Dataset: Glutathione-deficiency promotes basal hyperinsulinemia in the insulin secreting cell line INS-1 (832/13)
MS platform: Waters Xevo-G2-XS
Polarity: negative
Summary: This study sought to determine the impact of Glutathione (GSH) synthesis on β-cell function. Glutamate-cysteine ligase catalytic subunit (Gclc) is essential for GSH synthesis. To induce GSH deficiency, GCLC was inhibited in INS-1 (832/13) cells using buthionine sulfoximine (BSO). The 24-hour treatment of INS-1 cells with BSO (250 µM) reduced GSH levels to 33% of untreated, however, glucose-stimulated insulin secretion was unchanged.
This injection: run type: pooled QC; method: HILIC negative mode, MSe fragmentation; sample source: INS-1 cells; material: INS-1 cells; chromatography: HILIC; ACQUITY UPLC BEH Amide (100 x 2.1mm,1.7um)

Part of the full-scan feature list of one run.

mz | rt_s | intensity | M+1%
119.975 | 154 | 3.1e3 | -
227.093 | 155 | 3.3e4 | 13
509.287 | 155 | 2.8e4 | 23
288.070 | 155 | 1.9e4 | -
281.038 | 155 | 1.4e4 | -
566.381 | 155 | 1.3e4 | 32
535.343 | 155 | 4.1e3 | -
280.040 | 155 | 3.9e3 | -
964.619 | 155 | 2.5e3 | -
713.560 | 156 | 6.9e4 | 37
248.079 | 156 | 6.2e4 | 25
520.376 | 156 | 6.6e3 | -
420.324 | 156 | 6.0e3 | -
487.303 | 156 | 4.8e3 | -
135.970 | 156 | 4.6e3 | -
112.051 | 156 | 4.1e3 | -
763.549 | 157 | 6.3e4 | -
497.165 | 157 | 5.3e4 | 22
765.548 | 157 | 3.0e4 | -
816.537 | 157 | 2.6e4 | -
248.973 | 157 | 2.1e4 | -
768.527 | 157 | 2.0e4 | 38
307.113 | 157 | 1.6e4 | -
418.307 | 157 | 1.4e4 | -
468.301 | 157 | 1.4e4 | -
749.533 | 157 | 1.2e4 | -
853.441 | 157 | 1.0e4 | -
846.570 | 157 | 1.0e4 | 45
470.313 | 157 | 9.1e3 | -
268.799 | 157 | 8.8e3 | -
851.438 | 157 | 8.5e3 | -
911.398 | 157 | 7.5e3 | -
968.538 | 157 | 7.0e3 | -
824.500 | 157 | 6.5e3 | 49
570.369 | 157 | 5.3e3 | -
913.401 | 157 | 5.3e3 | -
984.529 | 157 | 5.3e3 | -
741.521 | 157 | 5.0e3 | -
909.402 | 157 | 4.6e3 | -
814.528 | 157 | 4.6e3 | -
1010.543 | 157 | 4.4e3 | -
683.514 | 157 | 4.3e3 | -
327.181 | 157 | 4.3e3 | -
872.589 | 157 | 4.1e3 | -
966.527 | 157 | 3.9e3 | -
942.528 | 157 | 3.9e3 | -
518.359 | 157 | 3.9e3 | -
157.908 | 157 | 3.8e3 | -
1008.533 | 157 | 3.6e3 | -
236.092 | 157 | 3.2e3 | -
987.555 | 157 | 2.6e3 | -
273.933 | 157 | 2.4e3 | -
709.507 | 158 | 5.7e4 | 36
659.513 | 158 | 5.7e4 | 34
542.336 | 158 | 4.0e4 | 28
820.563 | 158 | 3.8e4 | 44
934.583 | 158 | 3.2e4 | 54
936.596 | 158 | 2.4e4 | -
490.330 | 158 | 2.1e4 | 24
140.047 | 158 | 2.0e4 | -
818.545 | 158 | 2.0e4 | 50
790.539 | 158 | 2.0e4 | -
673.528 | 158 | 1.8e4 | 40
540.321 | 158 | 1.7e4 | -
842.546 | 158 | 1.7e4 | -
793.544 | 158 | 1.7e4 | -
144.869 | 158 | 1.1e4 | -
146.865 | 158 | 1.1e4 | -
845.565 | 158 | 1.0e4 | -
550.304 | 158 | 1.0e4 | -
724.520 | 158 | 9.9e3 | -
119.042 | 158 | 8.9e3 | -
265.149 | 158 | 7.9e3 | -
721.495 | 158 | 7.6e3 | -
519.152 | 158 | 7.5e3 | -
483.273 | 158 | 6.8e3 | -
671.512 | 158 | 5.4e3 | -
780.532 | 158 | 5.2e3 | -
160.843 | 158 | 4.6e3 | -
155.911 | 158 | 4.5e3 | -
413.293 | 158 | 4.3e3 | -
140.985 | 158 | 4.3e3 | -
385.257 | 158 | 3.1e3 | -
313.239 | 159 | 2.1e4 | -
597.289 | 159 | 1.7e4 | 24
657.498 | 159 | 1.5e4 | 38
478.330 | 159 | 1.3e4 | -
707.488 | 159 | 1.3e4 | 45
277.155 | 159 | 1.2e4 | -
938.606 | 159 | 1.0e4 | 44
553.266 | 159 | 9.0e3 | -
299.222 | 159 | 4.6e3 | -
148.863 | 159 | 3.8e3 | -
383.280 | 159 | 3.5e3 | -
275.035 | 159 | 3.2e3 | -
328.064 | 159 | 3.2e3 | -
263.076 | 159 | 3.1e3 | -
161.035 | 159 | 2.8e3 | -
310.092 | 160 | 6.1e4 | -
908.566 | 160 | 5.3e4 | -
406.040 | 160 | 2.8e4 | 24
912.594 | 160 | 2.5e4 | 42
166.017 | 160 | 2.2e4 | -
541.173 | 160 | 1.8e4 | 32
551.208 | 160 | 1.7e4 | -
414.069 | 160 | 1.2e4 | -
249.122 | 160 | 1.2e4 | -
415.072 | 160 | 1.1e4 | -
642.426 | 160 | 1.0e4 | 45
762.509 | 160 | 9.1e3 | -
540.177 | 160 | 8.8e3 | -
178.842 | 160 | 8.8e3 | -
483.151 | 160 | 7.5e3 | -
176.843 | 160 | 5.7e3 | -
324.086 | 160 | 5.3e3 | -
424.104 | 160 | 4.1e3 | -
423.104 | 160 | 3.7e3 | -
327.068 | 160 | 3.6e3 | -
474.035 | 160 | 3.5e3 | -
645.496 | 160 | 2.9e3 | -
782.538 | 160 | 2.4e3 | -
377.258 | 161 | 6.4e4 | 19
498.288 | 161 | 5.4e4 | -
514.307 | 161 | 4.6e4 | 22
533.286 | 161 | 1.9e4 | -
416.072 | 161 | 1.4e4 | -
252.940 | 161 | 1.1e4 | -
234.929 | 161 | 7.1e3 | -
592.432 | 161 | 7.0e3 | -
640.411 | 161 | 6.6e3 | -
405.043 | 161 | 6.5e3 | -
356.096 | 161 | 6.0e3 | -
590.420 | 161 | 6.0e3 | -
181.011 | 161 | 5.6e3 | -
412.112 | 161 | 5.1e3 | -
448.040 | 161 | 4.7e3 | -
180.838 | 161 | 3.9e3 | -
631.483 | 161 | 3.6e3 | -
207.010 | 161 | 3.5e3 | -
872.574 | 161 | 3.4e3 | -
208.936 | 161 | 3.1e3 | -
136.890 | 161 | 2.5e3 | -
641.314 | 162 | 2.7e4 | -
643.312 | 162 | 1.0e4 | -
292.206 | 162 | 7.6e3 | -
134.893 | 162 | 7.0e3 | -
266.107 | 162 | 6.7e3 | -
356.092 | 162 | 6.3e3 | -
291.202 | 162 | 6.2e3 | -
166.835 | 162 | 4.9e3 | -
978.604 | 162 | 4.2e3 | -
1018.638 | 162 | 3.8e3 | -
980.627 | 162 | 3.6e3 | -
467.125 | 162 | 3.1e3 | -
685.343 | 163 | 3.9e4 | 28
398.103 | 163 | 3.2e4 | -
346.070 | 163 | 1.9e4 | 21
400.101 | 163 | 1.2e4 | 30
948.563 | 163 | 1.2e4 | 54
311.223 | 163 | 8.4e3 | -
614.398 | 163 | 8.4e3 | 45
342.077 | 163 | 8.3e3 | -
206.083 | 163 | 6.5e3 | -
564.400 | 163 | 6.3e3 | -
562.386 | 163 | 6.2e3 | -
830.534 | 163 | 5.3e3 | -
697.480 | 163 | 3.0e3 | -
443.140 | 163 | 2.8e3 | -
298.068 | 163 | 2.7e3 | -
267.067 | 164 | 2.5e4 | -
500.290 | 164 | 1.3e4 | -
614.390 | 164 | 8.6e3 | 44
235.077 | 164 | 8.5e3 | -
161.841 | 164 | 8.0e3 | -
808.552 | 164 | 7.7e3 | -
612.380 | 164 | 7.3e3 | -
431.149 | 164 | 6.8e3 | -
344.079 | 164 | 4.4e3 | -
262.084 | 164 | 4.0e3 | -
940.603 | 164 | 3.6e3 | -
275.936 | 164 | 3.4e3 | -
358.088 | 164 | 3.3e3 | -
467.133 | 164 | 3.3e3 | -
353.233 | 164 | 3.3e3 | -
163.839 | 164 | 2.9e3 | -
440.873 | 164 | 2.9e3 | -
630.334 | 165 | 2.1e4 | 34
922.550 | 165 | 2.0e4 | 51
632.350 | 165 | 1.6e4 | -
804.523 | 165 | 6.7e3 | -
281.092 | 165 | 4.6e3 | -
313.911 | 165 | 4.0e3 | -
262.088 | 165 | 3.9e3 | -
295.107 | 165 | 3.7e3 | -
129.892 | 165 | 3.4e3 | -
131.888 | 165 | 3.3e3 | -
669.451 | 165 | 2.3e3 | -
763.550 | 166 | 2.6e4 | -
92.927 | 166 | 1.3e4 | -
522.274 | 166 | 1.2e4 | -
94.924 | 166 | 1.1e4 | -
399.105 | 166 | 7.9e3 | -
348.068 | 166 | 6.4e3 | -
371.244 | 166 | 6.2e3 | -
846.560 | 166 | 6.0e3 | -
751.520 | 166 | 5.2e3 | 65
196.028 | 166 | 4.5e3 | -
295.113 | 166 | 3.9e3 | -
357.080 | 166 | 3.9e3 | -
473.182 | 166 | 3.7e3 | -
611.219 | 166 | 3.6e3 | -
606.327 | 167 | 5.2e4 | 28
584.346 | 167 | 5.0e4 | -
534.355 | 167 | 3.9e4 | 33
586.356 | 167 | 2.3e4 | 32
536.370 | 167 | 1.0e4 | -
470.143 | 167 | 5.3e3 | -
931.609 | 167 | 5.2e3 | -
422.266 | 167 | 5.2e3 | -
369.219 | 167 | 4.6e3 | -
553.123 | 167 | 4.5e3 | -
277.933 | 167 | 4.3e3 | -
915.591 | 167 | 3.7e3 | -
343.075 | 167 | 2.4e3 | -
900.564 | 168 | 6.9e4 | 45
737.532 | 168 | 6.2e4 | -
729.370 | 168 | 4.8e4 | 29
687.544 | 168 | 4.8e4 | 30
898.553 | 168 | 2.7e4 | 48
450.298 | 168 | 1.9e4 | 26
311.169 | 168 | 1.9e4 | -
739.533 | 168 | 1.8e4 | -
251.078 | 168 | 1.7e4 | -
572.349 | 168 | 9.1e3 | -
866.554 | 168 | 7.6e3 | -
663.570 | 168 | 6.0e3 | -
466.141 | 168 | 5.3e3 | -
330.074 | 168 | 3.1e3 | -
773.395 | 169 | 5.3e4 | 32
582.321 | 169 | 4.4e4 | -
376.080 | 169 | 3.3e4 | 21
283.266 | 169 | 2.2e4 | -
261.134 | 169 | 1.7e4 | -
332.059 | 169 | 1.6e4 | 19
904.589 | 169 | 1.5e4 | -
570.332 | 169 | 8.4e3 | 41
372.107 | 169 | 7.3e3 | -
636.259 | 169 | 6.7e3 | -
671.466 | 169 | 4.9e3 | -
789.522 | 169 | 4.1e3 | -
305.081 | 169 | 3.2e3 | -
980.618 | 169 | 3.1e3 | -
286.969 | 169 | 2.6e3 | -
283.263 | 170 | 2.5e4 | -
876.563 | 170 | 2.4e4 | 46
921.584 | 170 | 1.3e4 | -
566.300 | 170 | 7.8e3 | -
1197.592 | 170 | 7.7e3 | -
674.236 | 170 | 6.8e3 | -
957.632 | 170 | 6.0e3 | -
892.560 | 170 | 5.9e3 | -
676.243 | 170 | 5.1e3 | -
260.069 | 170 | 4.8e3 | -
890.581 | 170 | 4.3e3 | -
321.217 | 170 | 3.9e3 | -
645.451 | 170 | 3.6e3 | -
446.178 | 170 | 3.3e3 | -
573.335 | 170 | 3.1e3 | -
506.554 | 171 | 4.9e4 | -
281.247 | 171 | 2.5e4 | -
576.287 | 171 | 1.4e4 | -
874.541 | 171 | 1.1e4 | 49
614.275 | 171 | 8.4e3 | -
564.283 | 171 | 6.8e3 | -
891.550 | 171 | 5.9e3 | -
734.196 | 171 | 5.7e3 | -
745.484 | 171 | 5.1e3 | -
730.195 | 171 | 4.6e3 | -
805.518 | 171 | 4.3e3 | -
700.509 | 171 | 3.4e3 | -
316.166 | 171 | 2.9e3 | -
655.258 | 171 | 2.9e3 | -
563.376 | 171 | 2.8e3 | -
544.316 | 172 | 5.9e4 | 24
329.191 | 172 | 3.7e4 | -
864.568 | 172 | 1.5e4 | -
723.500 | 172 | 1.1e4 | 44
495.326 | 172 | 1.1e4 | -
848.540 | 172 | 9.6e3 | 52
933.554 | 172 | 6.1e3 | -
434.269 | 172 | 6.0e3 | -
851.537 | 172 | 4.6e3 | -
778.509 | 172 | 4.4e3 | -
672.228 | 172 | 4.3e3 | -
266.000 | 172 | 4.1e3 | -
775.533 | 172 | 4.0e3 | -
299.223 | 172 | 4.0e3 | -
802.507 | 172 | 3.2e3 | -
817.422 | 173 | 4.5e4 | 34
935.572 | 173 | 4.0e4 | 53
834.823 | 173 | 3.5e4 | -
747.500 | 173 | 3.2e4 | -
937.586 | 173 | 2.9e4 | 50
542.302 | 173 | 2.6e4 | -
162.274 | 173 | 2.1e4 | -
157.036 | 173 | 8.7e3 | -
237.090 | 173 | 8.7e3 | -
780.518 | 173 | 7.9e3 | 48
721.483 | 173 | 7.2e3 | -
144.030 | 173 | 6.8e3 | -
477.285 | 173 | 6.1e3 | -
824.548 | 173 | 4.7e3 | -
137.033 | 173 | 4.3e3 | -
861.450 | 174 | 3.4e4 | -
255.232 | 174 | 2.6e4 | -
749.512 | 174 | 1.7e4 | 43
863.450 | 174 | 1.4e4 | -
822.534 | 174 | 9.9e3 | 46
473.147 | 174 | 9.3e3 | -
874.553 | 174 | 8.2e3 | -
906.514 | 174 | 7.2e3 | -
535.342 | 174 | 6.6e3 | -
706.176 | 174 | 6.4e3 | -
1023.636 | 174 | 3.7e3 | -
430.158 | 174 | 3.5e3 | -
798.534 | 174 | 2.8e3 | -
468.133 | 174 | 2.8e3 | -
843.541 | 176 | 6.9e4 | 49
886.100 | 176 | 6.2e4 | 17
884.222 | 176 | 5.6e4 | 26
782.502 | 176 | 3.3e4 | 43
841.527 | 176 | 1.5e4 | -
584.242 | 176 | 1.2e4 | -
588.266 | 176 | 8.5e3 | -
704.176 | 176 | 6.1e3 | -
275.980 | 176 | 4.1e3 | -
244.958 | 176 | 2.6e3 | -
415.127 | 176 | 2.5e3 | -
602.301 | 177 | 3.2e4 | -
881.820 | 177 | 2.4e4 | -
466.295 | 177 | 2.3e4 | 23
879.511 | 177 | 1.9e4 | 56
784.516 | 177 | 1.6e4 | 43
276.978 | 177 | 1.5e4 | -
987.513 | 177 | 1.2e4 | 64
989.527 | 177 | 1.1e4 | 47
303.233 | 177 | 9.7e3 | -
941.493 | 177 | 9.2e3 | -
699.498 | 177 | 8.1e3 | -
659.467 | 177 | 6.2e3 | 43
266.004 | 177 | 4.8e3 | -
574.228 | 177 | 4.8e3 | -
600.390 | 177 | 4.6e3 | -
945.512 | 177 | 4.1e3 | -
986.507 | 177 | 4.1e3 | -
280.935 | 177 | 2.9e3 | -
462.298 | 178 | 4.2e4 | -
538.265 | 178 | 3.9e4 | 25
298.070 | 178 | 1.1e4 | -
596.208 | 178 | 4.2e3 | -
412.282 | 178 | 4.1e3 | -
598.217 | 178 | 3.7e3 | -
368.998 | 178 | 3.6e3 | -
304.927 | 178 | 3.1e3 | -
977.461 | 178 | 3.0e3 | -
772.521 | 178 | 3.0e3 | -
236.930 | 178 | 2.7e3 | -
353.232 | 178 | 2.6e3 | -
858.059 | 179 | 5.4e4 | -
536.249 | 179 | 2.6e4 | -
858.192 | 179 | 2.0e4 | -
277.155 | 179 | 1.8e4 | -
905.482 | 179 | 1.7e4 | -
845.530 | 179 | 1.6e4 | -
261.134 | 179 | 1.2e4 | -
478.516 | 179 | 1.2e4 | -
961.498 | 179 | 7.7e3 | -
211.097 | 179 | 5.7e3 | -
303.928 | 179 | 5.3e3 | -
853.496 | 179 | 5.0e3 | 65
441.242 | 179 | 4.4e3 | -
405.263 | 179 | 3.6e3 | -
436.283 | 180 | 6.9e4 | -
952.593 | 180 | 5.0e4 | 42
949.504 | 180 | 1.1e4 | -
306.097 | 180 | 8.2e3 | -
395.326 | 180 | 6.6e3 | -
277.933 | 180 | 4.7e3 | -
358.912 | 180 | 3.4e3 | -
926.576 | 181 | 6.4e4 | 45
924.560 | 181 | 3.9e4 | 49
829.489 | 181 | 2.0e4 | 51
199.953 | 181 | 1.7e4 | -
292.206 | 181 | 9.7e3 | -
291.202 | 181 | 6.8e3 | -
224.951 | 181 | 5.8e3 | -
474.261 | 181 | 3.5e3 | -
162.840 | 182 | 5.8e4 | -
831.507 | 182 | 5.6e4 | -
242.962 | 182 | 1.7e4 | -
